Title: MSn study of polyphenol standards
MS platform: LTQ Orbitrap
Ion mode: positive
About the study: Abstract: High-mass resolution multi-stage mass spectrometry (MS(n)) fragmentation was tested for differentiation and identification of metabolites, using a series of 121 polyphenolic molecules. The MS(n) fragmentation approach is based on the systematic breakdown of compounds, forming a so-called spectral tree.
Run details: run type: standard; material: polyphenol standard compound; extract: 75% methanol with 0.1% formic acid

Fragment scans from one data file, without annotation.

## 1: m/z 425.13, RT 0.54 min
mz,intensity
360.852,100
365.193,94
378.862,88
295.151,86
357.147,70
365.106,51
351.177,51
407.336,49
237.110,44
365.230,37
337.162,32
223.094,29
239.089,27
293.136,27
288.922,27
181.083,25
323.182,24
237.149,24
366.108,23
367.173,21
253.141,20
267.121,18
393.261,18
235.130,18
279.157,18
337.199,17
365.157,17
209.078,17

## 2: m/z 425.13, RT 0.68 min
mz,intensity
360.852,100
378.862,88
365.193,81
295.152,75
357.147,58
365.105,48
237.109,43
407.336,42
351.178,37
337.162,28
288.921,28
365.230,27
293.136,26
239.089,25
223.093,24
323.182,23
367.172,22
237.149,21
337.198,21
267.120,21
253.141,20
181.083,19
251.125,18
393.261,18
366.108,17
209.078,17
279.157,17
295.116,16

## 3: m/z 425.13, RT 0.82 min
mz,intensity
360.852,100
378.862,96
365.193,80
295.151,78
357.147,54
351.177,43
365.106,43
237.109,40
407.336,38
288.922,32
365.230,28
239.089,28
337.162,26
293.136,24
223.094,23
253.141,22
237.149,21
337.199,20
323.183,19
181.083,19
365.158,19
367.172,18
267.120,18
279.157,18
393.260,17
253.104,17
251.126,17
366.110,16

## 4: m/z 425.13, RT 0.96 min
mz,intensity
360.851,100
378.862,88
295.151,75
365.193,60
357.147,47
239.089,47
288.922,42
365.105,39
351.178,39
237.109,34
407.337,31
337.162,27
365.229,24
366.109,20
181.083,20
223.094,19
267.120,18
293.136,18
367.173,17
279.156,15
337.198,15
251.126,15
197.078,14
193.083,14
237.149,14
209.079,14
253.140,13
323.183,13

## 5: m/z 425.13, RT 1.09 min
mz,intensity
360.852,100
378.862,90
295.151,67
365.193,56
288.922,49
239.089,41
357.147,39
237.109,38
351.177,36
365.105,34
407.336,26
337.162,21
365.229,21
293.136,21
223.094,19
181.083,18
267.120,18
337.198,17
237.149,16
253.104,16
253.141,15
197.078,15
323.182,15
367.174,14
366.108,14
311.147,13
251.125,13
365.158,13

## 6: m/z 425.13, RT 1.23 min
mz,intensity
360.851,100
378.862,92
295.151,66
365.193,56
288.922,46
239.089,40
351.178,36
357.147,34
237.110,33
365.106,26
365.230,24
407.337,21
293.135,19
337.162,19
267.120,18
223.094,17
251.126,17
181.083,16
253.140,16
323.184,15
295.115,13
209.078,13
299.194,12
279.157,12
237.149,12
337.198,12
365.157,11
367.172,11

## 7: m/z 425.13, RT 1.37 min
mz,intensity
360.852,100
378.862,90
295.151,69
365.193,60
288.922,51
239.089,46
351.178,38
357.147,34
237.110,33
365.105,23
337.162,21
365.230,21
407.336,19
293.136,18
223.094,18
181.083,17
253.141,16
267.120,16
323.182,15
406.857,14
367.210,14
311.146,14
251.125,13
367.173,12
279.157,12
235.130,12
365.156,11
197.078,11

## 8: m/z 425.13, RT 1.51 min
mz,intensity
360.852,100
378.862,90
295.151,71
365.193,57
288.922,50
239.089,47
357.147,40
237.110,37
351.178,32
365.105,24
365.230,23
337.162,21
407.337,21
223.094,19
293.136,19
181.083,19
253.141,17
323.183,17
366.196,15
267.120,14
209.079,14
337.199,13
367.172,12
279.157,12
339.041,12
393.261,12
251.125,11
177.089,11

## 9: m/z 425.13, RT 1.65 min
mz,intensity
360.851,100
378.862,92
295.151,64
365.193,52
288.922,51
239.089,42
357.147,39
351.178,36
237.110,33
365.229,23
337.161,21
365.105,20
407.336,19
293.135,19
251.125,16
253.141,16
267.120,15
181.083,14
279.157,14
337.198,13
253.104,13
406.858,13
223.094,13
367.171,12
364.180,12
193.083,11
209.078,11
323.183,11

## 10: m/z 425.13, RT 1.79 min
mz,intensity
360.851,100
378.862,93
295.151,64
365.193,57
288.922,56
357.146,46
239.089,40
351.177,34
237.109,32
365.230,23
337.162,23
407.335,19
223.094,19
293.136,18
181.083,17
365.107,16
251.125,16
253.141,16
267.120,15
323.182,15
337.199,13
279.157,13
311.146,13
407.167,12
293.172,11
367.173,11
177.089,11
407.205,11

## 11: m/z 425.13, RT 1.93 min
mz,intensity
360.852,100
378.862,94
295.151,64
365.193,54
288.922,51
357.147,45
239.089,40
351.177,33
237.110,33
337.162,21
365.229,21
293.135,18
407.336,18
251.125,15
223.094,15
365.106,15
337.199,15
279.157,15
181.083,14
323.183,14
406.857,14
365.158,14
267.120,14
367.173,13
253.141,13
209.078,12
253.105,12
393.261,12

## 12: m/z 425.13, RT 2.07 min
mz,intensity
360.851,100
378.862,93
295.151,64
365.193,55
288.922,51
239.089,46
357.147,45
237.109,36
351.177,34
337.162,23
365.230,20
365.105,18
293.136,17
251.125,17
223.094,17
407.336,16
181.083,15
323.183,14
337.197,14
267.120,14
367.173,13
235.131,12
299.195,12
356.911,12
295.116,12
364.181,12
253.105,11
253.141,11

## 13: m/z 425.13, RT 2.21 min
mz,intensity
360.852,100
378.862,92
295.151,64
357.147,53
365.193,52
288.922,50
239.089,45
351.177,33
237.110,30
365.230,25
337.162,23
293.136,20
365.106,19
223.094,18
181.083,18
407.336,17
323.183,14
267.120,14
251.125,14
365.157,13
253.141,13
337.198,13
295.115,13
406.858,12
279.156,12
253.105,12
195.099,12
307.152,11

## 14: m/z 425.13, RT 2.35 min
mz,intensity
360.852,100
378.862,93
295.152,58
365.193,54
357.147,50
288.922,49
239.089,41
237.109,34
351.177,31
365.105,20
337.162,19
365.230,19
267.120,16
323.183,15
223.094,15
181.083,14
337.199,14
251.126,13
293.136,13
407.337,13
253.141,13
367.209,12
209.079,12
365.157,11
253.105,11
367.172,11
279.156,10
406.859,10

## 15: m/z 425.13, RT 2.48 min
mz,intensity
360.851,100
378.862,89
295.151,69
365.193,55
357.147,53
288.922,52
239.089,47
351.178,36
237.110,34
365.230,22
337.162,20
293.136,19
407.337,19
323.183,18
223.094,18
181.083,17
267.121,15
251.125,15
337.198,14
365.106,14
253.140,13
279.156,13
367.172,13
253.104,12
209.078,12
307.151,11
193.083,11
177.088,11

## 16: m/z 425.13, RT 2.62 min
mz,intensity
360.852,100
378.862,97
295.151,69
365.193,59
357.147,52
239.089,47
288.922,46
237.109,36
351.177,34
365.230,22
337.162,22
293.136,19
223.094,18
181.083,18
365.105,18
251.125,16
323.183,15
407.336,15
253.104,15
337.199,14
267.120,14
253.140,14
197.078,13
393.261,13
365.156,12
367.209,12
367.172,12
295.115,12

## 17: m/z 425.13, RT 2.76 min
mz,intensity
360.851,100
378.862,93
295.151,62
288.922,50
357.147,47
365.193,46
239.089,42
237.109,32
351.177,31
365.230,21
337.162,17
365.107,17
407.335,15
323.183,15
251.125,15
365.157,14
181.083,14
293.136,14
223.093,13
253.141,13
367.172,13
337.198,12
267.121,11
311.147,11
393.260,11
299.195,10
253.104,10
367.208,10

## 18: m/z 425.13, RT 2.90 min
mz,intensity
360.852,100
378.862,92
295.151,65
365.193,51
288.922,50
357.147,42
239.089,38
237.110,33
351.178,31
365.230,23
293.135,19
337.162,17
223.094,17
251.124,16
407.336,16
267.120,15
253.141,14
365.105,14
323.183,14
337.199,14
181.083,13
279.156,13
365.157,12
367.173,12
367.208,11
177.088,11
406.859,10
209.077,10

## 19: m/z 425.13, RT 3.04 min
mz,intensity
360.852,100
378.862,97
295.151,67
365.193,57
288.922,52
239.089,44
357.147,43
237.110,35
351.177,30
337.162,22
181.083,21
365.230,21
293.136,18
365.106,17
223.094,16
251.125,15
253.141,14
407.337,14
323.182,14
406.857,13
337.198,13
279.156,13
253.105,13
209.078,13
197.078,12
367.172,12
267.120,12
364.181,12

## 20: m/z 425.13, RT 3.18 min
mz,intensity
360.852,100
378.862,87
295.152,58
288.922,46
365.193,45
239.089,42
351.177,34
357.147,33
237.110,31
365.230,23
337.162,20
223.094,17
181.083,16
323.183,16
365.106,16
293.136,15
251.125,14
407.337,13
367.173,13
337.198,12
299.194,11
279.157,11
267.120,11
365.158,10
177.088,10
253.141,10
195.099,10
309.167,10

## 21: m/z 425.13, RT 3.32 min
mz,intensity
360.852,100
378.862,94
295.151,61
365.193,52
288.922,51
239.089,44
237.109,31
351.178,30
357.147,29
365.229,22
337.162,17
181.083,16
267.120,16
293.136,15
223.094,15
251.126,14
365.106,14
407.336,14
253.141,14
337.199,14
323.183,13
279.157,13
209.078,12
197.078,12
367.172,12
235.131,11
253.104,11
193.083,11

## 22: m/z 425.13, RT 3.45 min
mz,intensity
360.852,100
378.862,88
295.151,59
288.922,54
365.193,50
239.089,41
237.109,31
357.146,31
351.177,29
365.230,21
337.162,21
293.135,19
365.105,17
181.083,16
323.182,16
223.094,14
251.125,14
407.337,14
253.141,13
367.172,12
406.857,12
267.120,12
365.158,11
337.198,11
279.157,11
277.141,10
235.130,10
295.116,10

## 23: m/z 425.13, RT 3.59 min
mz,intensity
360.852,100
378.862,92
295.151,63
365.193,53
288.922,53
239.089,43
237.110,33
351.178,32
357.146,27
365.230,20
337.162,18
293.136,17
181.083,17
223.094,16
365.106,16
267.121,15
251.125,15
407.336,14
253.141,14
323.182,14
337.198,12
367.172,12
279.157,12
365.158,12
406.857,11
311.147,11
235.131,11
356.909,10

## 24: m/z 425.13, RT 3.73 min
mz,intensity
360.852,100
378.862,93
295.151,61
288.922,51
365.193,47
239.089,40
237.110,31
351.178,27
357.147,24
293.136,18
337.161,18
365.229,18
181.083,17
365.106,16
323.182,15
251.125,15
223.094,14
337.199,13
407.337,12
253.141,12
356.909,12
267.120,12
177.088,11
364.181,11
365.157,11
367.171,10
193.083,10
307.152,10

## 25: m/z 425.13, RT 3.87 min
mz,intensity
360.852,100
378.862,92
288.922,55
295.152,54
365.193,46
239.089,40
237.109,34
351.178,32
357.147,24
365.230,22
337.162,18
365.105,16
181.083,16
251.125,14
293.136,13
223.094,13
323.183,13
367.173,13
406.857,12
253.141,12
253.105,12
267.120,11
311.147,11
337.199,11
195.099,11
364.217,10
209.078,10
193.083,10

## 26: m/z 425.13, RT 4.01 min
mz,intensity
360.852,100
378.862,94
295.151,59
288.922,55
365.194,50
239.089,40
237.110,31
351.178,29
357.147,25
365.230,19
337.162,19
323.182,16
365.106,15
337.199,14
181.083,14
223.094,13
367.173,13
293.136,13
251.125,13
356.910,12
279.156,12
253.141,12
267.120,12
406.858,12
295.115,11
311.146,10
209.078,10
407.337,10

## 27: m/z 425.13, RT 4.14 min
mz,intensity
360.852,100
378.862,89
295.151,55
288.922,51
365.194,42
239.089,41
351.178,27
237.110,27
365.230,21
357.147,20
337.162,19
181.083,15
293.136,15
223.094,14
251.125,13
365.105,13
323.183,13
407.335,13
267.120,13
295.115,11
253.141,11
337.198,11
356.910,11
406.858,10
393.189,10
367.172,10
311.147,10
209.078,9

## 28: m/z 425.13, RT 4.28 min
mz,intensity
360.852,100
378.862,94
295.151,56
288.922,56
365.193,51
239.089,41
237.110,36
351.177,31
357.147,23
365.230,21
337.162,18
223.094,16
365.105,15
181.083,15
323.183,15
251.125,15
365.157,15
279.156,14
293.135,14
209.078,13
253.141,13
356.910,12
407.335,12
267.120,12
337.199,12
253.104,11
406.857,11
235.130,11

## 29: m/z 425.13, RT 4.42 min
mz,intensity
360.852,100
378.862,96
295.151,59
288.922,56
365.193,44
239.089,40
237.110,29
351.178,29
357.146,23
365.230,19
293.135,19
337.162,19
181.083,17
223.094,16
251.125,13
365.106,13
407.337,12
337.199,12
253.141,12
267.120,12
253.104,12
279.156,12
209.078,12
195.099,11
323.182,11
177.088,10
235.131,10
311.146,10

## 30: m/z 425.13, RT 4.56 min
mz,intensity
360.852,100
378.862,95
295.152,60
288.922,57
365.193,52
239.089,39
237.110,30
351.178,29
365.230,22
357.147,21
337.162,19
181.083,18
223.094,15
323.183,14
407.337,13
267.120,13
253.141,13
293.135,13
177.088,12
235.130,12
365.106,12
195.099,12
337.198,12
279.156,11
367.174,11
365.157,11
209.078,11
197.079,11

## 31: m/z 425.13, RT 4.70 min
mz,intensity
360.852,100
378.862,89
295.152,54
288.922,48
365.193,47
239.089,35
237.110,30
351.177,28
357.147,21
365.230,16
337.162,16
365.106,14
223.094,14
293.136,14
323.183,13
406.858,13
253.141,13
251.125,12
181.083,11
295.115,11
311.147,11
267.120,11
279.157,10
337.198,10
407.337,10
367.209,10
367.172,10
193.083,10

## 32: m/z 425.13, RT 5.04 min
mz,intensity
378.862,100
360.852,100
295.151,64
288.922,56
365.193,50
239.089,43
237.110,31
351.178,30
357.147,24
365.230,20
337.162,18
293.135,16
223.094,15
181.083,15
337.199,15
365.105,15
323.182,14
251.125,14
267.120,14
367.172,13
279.157,13
407.335,13
195.099,13
209.078,12
253.141,12
177.088,12
367.210,11
253.105,11

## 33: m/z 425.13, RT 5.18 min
mz,intensity
360.852,100
378.862,91
295.151,57
288.922,56
365.193,47
239.089,43
237.110,27
351.178,27
357.147,19
365.230,18
267.120,16
293.136,15
223.094,15
337.162,14
323.182,14
251.125,14
181.083,14
356.910,13
365.107,13
407.337,12
406.858,12
337.198,11
253.141,11
235.130,11
311.146,11
279.157,10
357.274,9
367.209,9

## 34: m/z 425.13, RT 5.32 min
mz,intensity
360.852,100
378.862,88
295.151,62
288.922,54
365.193,46
239.089,42
237.110,32
351.178,27
365.229,21
337.162,19
357.147,19
293.136,18
223.094,15
365.106,15
181.083,14
279.157,14
406.858,14
323.184,14
253.141,13
251.125,13
407.336,13
253.105,13
356.909,12
267.120,12
365.159,11
177.088,11
393.261,11
337.198,10

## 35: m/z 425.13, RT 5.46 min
mz,intensity
360.852,100
378.862,93
288.921,60
295.151,55
365.193,48
239.089,41
237.110,29
351.178,26
357.146,20
365.229,20
337.161,18
293.136,17
223.094,16
181.083,16
267.120,13
253.105,13
365.106,13
253.141,13
406.857,12
356.910,12
279.157,11
337.198,11
365.156,11
251.125,11
323.183,10
367.209,10
195.099,10
197.078,10

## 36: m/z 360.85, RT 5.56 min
mz,intensity
342.841,100
198.925,10
91.128,5
249.920,5
110.974,5
248.229,5
272.143,5
270.751,5
275.718,5
353.884,5
98.134,5
196.999,5
128.968,5
107.977,5
300.112,5
225.006,4
95.090,4
199.972,4
178.798,4
157.131,4

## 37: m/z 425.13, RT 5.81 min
mz,intensity
360.852,100
378.862,92
295.151,60
288.922,59
365.193,47
239.089,41
351.178,31
237.110,31
357.147,22
365.230,20
337.162,20
293.136,17
223.094,16
365.106,15
181.083,15
323.183,13
253.105,13
251.125,13
267.120,13
356.909,12
407.337,12
406.857,12
337.198,11
367.172,11
357.275,11
393.261,11
253.141,10
279.157,10

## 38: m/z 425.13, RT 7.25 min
mz,intensity
360.852,100
378.862,91
295.151,54
288.922,54
365.193,44
239.089,42
237.110,29
351.178,25
357.147,25
365.230,21
293.135,17
337.162,17
365.106,16
181.083,15
223.094,14
323.183,13
251.125,13
267.120,12
253.141,12
279.156,12
406.858,12
253.104,11
337.199,11
356.910,11
235.130,11
364.182,11
295.115,10
407.167,10

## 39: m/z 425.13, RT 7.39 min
mz,intensity
360.852,100
378.862,95
295.151,58
288.922,58
365.193,50
239.089,39
237.110,31
351.177,30
357.147,26
337.162,19
365.230,18
365.106,17
181.083,17
293.136,16
223.094,15
365.157,14
251.125,13
253.141,12
337.197,12
356.910,12
267.120,12
323.184,12
407.337,11
393.261,11
367.172,11
406.857,11
253.104,11
209.079,10

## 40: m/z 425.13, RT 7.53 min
mz,intensity
360.852,100
378.862,92
288.922,60
295.152,59
365.194,48
239.089,41
237.110,30
351.178,29
357.147,26
365.230,19
365.106,18
337.162,16
223.094,16
251.126,15
181.083,14
323.183,14
293.136,14
253.141,14
267.120,13
209.078,12
337.199,12
367.173,12
365.158,11
253.104,11
367.209,11
193.084,10
293.171,10
197.078,10

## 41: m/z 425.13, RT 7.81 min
mz,intensity
360.852,100
378.862,90
288.922,56
295.151,55
365.193,44
239.089,40
237.110,32
351.178,30
357.147,28
365.230,20
337.162,18
365.106,16
223.094,15
293.136,15
323.183,14
181.083,13
253.140,13
251.125,12
267.120,12
356.910,12
337.199,12
253.105,11
406.857,11
279.156,11
365.158,11
295.115,11
311.147,10
367.173,10

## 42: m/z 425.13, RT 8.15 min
mz,intensity
360.852,100
378.862,92
288.922,62
295.151,60
365.193,53
239.089,43
237.110,34
351.178,34
357.147,30
365.106,21
365.230,20
293.136,19
337.162,18
181.083,17
267.120,17
223.094,16
323.183,15
251.125,14
337.199,12
253.140,12
279.156,12
365.158,12
235.130,12
253.104,11
406.859,11
367.172,11
356.910,11
364.181,11

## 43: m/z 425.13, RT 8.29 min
mz,intensity
360.851,100
378.862,88
288.922,60
295.151,59
365.194,46
239.089,42
351.178,32
357.147,29
237.110,28
365.105,22
365.230,21
337.162,18
293.136,17
181.083,15
223.094,15
337.198,14
209.078,14
323.182,14
251.125,13
253.141,12
356.910,12
407.336,12
267.120,12
235.131,12
295.115,10
367.172,10
406.856,10
365.158,10

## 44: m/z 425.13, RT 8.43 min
mz,intensity
360.852,100
378.862,96
288.922,60
295.152,58
365.193,49
239.089,43
237.110,32
357.147,31
351.178,28
365.230,21
365.105,21
337.162,18
293.136,17
181.083,16
223.094,16
337.198,14
406.857,13
251.126,13
267.120,13
323.183,13
253.141,12
367.209,12
295.116,11
393.260,11
365.159,11
356.909,11
364.180,11
279.157,10

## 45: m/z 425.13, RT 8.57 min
mz,intensity
360.852,100
378.862,92
295.151,54
288.922,53
365.193,47
239.089,42
237.110,34
351.178,32
357.146,27
365.105,24
365.229,21
337.162,16
293.136,16
223.094,15
323.184,14
181.083,14
279.157,12
197.078,12
253.140,12
267.120,12
337.198,11
251.125,11
406.858,11
235.130,10
177.088,10
367.172,10
407.337,10
393.187,10

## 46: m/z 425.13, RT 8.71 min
mz,intensity
360.852,100
378.862,90
295.151,57
288.922,56
365.193,44
239.089,43
357.147,27
351.178,26
237.109,26
365.106,20
365.229,19
337.162,18
293.136,16
181.083,16
323.183,15
406.857,15
251.125,14
337.199,14
267.120,13
223.094,12
253.105,11
253.141,11
356.909,11
407.336,11
299.195,10
365.158,10
367.172,10
279.156,10

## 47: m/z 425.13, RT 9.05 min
mz,intensity
360.852,100
378.862,98
295.151,60
288.922,59
365.193,48
239.089,44
351.177,32
237.110,32
357.147,27
365.106,23
365.230,22
337.162,21
293.136,18
181.083,15
223.094,15
251.125,14
367.173,13
337.199,13
253.105,12
367.209,12
267.120,12
323.183,12
279.156,12
406.858,12
356.910,11
193.083,11
365.157,11
366.109,11

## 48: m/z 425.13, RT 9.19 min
mz,intensity
360.852,100
378.862,94
288.922,56
295.151,55
365.193,47
239.089,44
237.110,31
351.178,27
357.146,25
365.106,22
365.229,19
337.162,18
267.120,17
181.083,17
293.136,16
223.094,15
323.182,14
337.199,14
253.141,14
406.857,13
251.125,12
407.336,12
198.927,12
279.157,12
209.078,12
367.172,12
356.909,12
253.105,11

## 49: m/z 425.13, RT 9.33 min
mz,intensity
360.851,100
378.862,90
295.151,66
288.922,55
365.193,52
239.089,45
237.109,33
351.177,29
357.147,28
365.105,22
365.229,20
337.162,18
293.135,16
267.120,15
181.083,15
323.182,15
279.156,14
251.126,14
223.094,14
253.141,13
366.108,12
253.105,12
365.158,12
209.078,11
197.078,11
235.130,11
337.198,11
367.209,10

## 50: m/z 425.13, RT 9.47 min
mz,intensity
360.852,100
378.862,88
295.151,62
288.922,59
365.193,47
239.089,41
237.109,30
351.178,30
357.147,26
365.105,22
365.230,20
337.161,18
293.135,17
181.083,17
223.094,15
323.183,14
251.125,14
356.909,14
337.199,13
406.857,13
253.140,13
267.120,13
209.078,12
293.171,12
407.335,11
364.181,11
366.109,11
365.157,11

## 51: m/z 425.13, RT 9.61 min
mz,intensity
360.851,100
378.862,87
288.922,54
295.151,52
365.193,48
239.089,42
237.109,34
351.177,29
357.146,28
365.105,23
365.230,20
337.162,17
293.136,16
181.083,16
223.094,15
323.183,14
253.141,14
251.126,13
267.120,13
356.909,12
406.857,11
364.180,11
337.198,11
407.336,11
365.157,11
279.156,10
367.172,10
235.130,10
